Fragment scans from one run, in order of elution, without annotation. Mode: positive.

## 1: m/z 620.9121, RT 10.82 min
m/z, INTENSITY
133.0825, 4
144.0748, 6
166.0869, 5
177.1133, 7
188.1038, 4
199.0961, 2
210.1138, 2
221.1398, 2
333.1862, 5
377.2130, 7
419.2252, 3
421.2422, 2
422.2449, 2
507.2810, 2
525.2831, 2
557.4070, 2
569.3069, 3
613.3366, 2
614.3508, 2
620.9127, 100

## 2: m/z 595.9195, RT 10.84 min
m/z, INTENSITY
89.0592, 13
102.0658, 28
133.0853, 100
134.0894, 16
144.0753, 66
155.0957, 21
166.0884, 48
177.1113, 85
188.0990, 40
210.1167, 23
221.1360, 48
265.1645, 14
333.1869, 20
341.3426, 14
375.1977, 17
377.2140, 47
419.2209, 14
421.2408, 18
427.3050, 15
429.2818, 16
483.3750, 15
500.3640, 14
569.3115, 37

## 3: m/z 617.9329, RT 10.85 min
m/z, INTENSITY
133.0846, 100
144.0765, 43
166.0895, 56
177.1129, 71
188.1035, 42
221.1342, 30
265.1713, 21
289.1630, 30
333.1853, 46
375.2071, 22
377.2173, 26
421.2419, 29

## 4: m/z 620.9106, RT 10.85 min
m/z, INTENSITY
111.1150, 5
133.0863, 8
166.0878, 5
333.1830, 5
377.2122, 8
620.9100, 100

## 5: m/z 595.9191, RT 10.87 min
m/z, INTENSITY
102.0673, 27
131.0698, 19
133.0848, 74
134.0919, 17
144.0757, 87
166.0890, 43
177.1104, 100
188.1044, 35
199.1227, 15
210.1162, 20
221.1387, 20
333.1894, 25
377.2144, 52
419.2261, 14
421.2413, 18
465.2650, 14
499.3634, 24
513.3837, 18
526.2791, 14

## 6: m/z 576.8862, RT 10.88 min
m/z, INTENSITY
133.0856, 11
144.0745, 10
166.0891, 18
177.1106, 19
188.1027, 14
377.2094, 8
499.3589, 7
569.3176, 11
576.8835, 100

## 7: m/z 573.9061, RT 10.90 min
m/z, INTENSITY
117.0921, 29
133.0853, 100
144.0747, 95
166.0896, 26
175.0960, 23
177.1108, 77
188.0986, 27
289.1541, 19
305.1514, 19
333.1868, 26
377.2226, 34
421.2325, 36
441.3308, 21
481.2603, 18
569.3114, 37
571.4283, 18

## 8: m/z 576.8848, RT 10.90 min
m/z, INTENSITY
133.0868, 12
144.0728, 6
177.1121, 8
377.2197, 5
569.3155, 8
576.8844, 100

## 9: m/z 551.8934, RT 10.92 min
m/z, INTENSITY
133.0847, 100
144.0770, 52
146.0927, 23
166.0890, 36
177.1102, 63
188.1025, 26
217.0978, 21
333.1859, 24
334.1933, 22
377.2114, 58
399.2719, 20
421.2438, 26
465.2671, 23

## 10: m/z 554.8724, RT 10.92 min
m/z, INTENSITY
133.0853, 11
144.0733, 12
177.1121, 17
377.2080, 15
554.8706, 100

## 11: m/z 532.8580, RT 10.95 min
m/z, INTENSITY
133.0841, 12
144.0748, 16
166.0873, 10
177.1089, 15
221.1364, 7
333.1865, 6
421.2278, 6
525.2879, 7
532.8571, 100

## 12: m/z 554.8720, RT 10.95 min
m/z, INTENSITY
133.0842, 24
144.0744, 19
166.0896, 19
177.1125, 15
554.8699, 100

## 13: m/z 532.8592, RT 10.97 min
m/z, INTENSITY
133.0839, 10
144.0761, 12
166.0851, 11
177.1109, 18
421.2410, 11
525.2833, 15
532.8602, 100

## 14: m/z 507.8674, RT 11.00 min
m/z, INTENSITY
133.0847, 90
144.0743, 62
166.0881, 31
177.1119, 100
188.1020, 34
333.1909, 35
377.2156, 73
421.2459, 40
437.2363, 37
479.2426, 29
481.2637, 56

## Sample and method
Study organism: Homo sapiens
MS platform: maXis
Preparation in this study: Dust extracts analysed by reversed-phase LC on a Bruker maXis QTOF, positive mode data-dependent MS/MS, m/z 50-2000, 16 min gradient.
Health: asthma
Material: child mattress dust
Project: Mattress Dust
Repository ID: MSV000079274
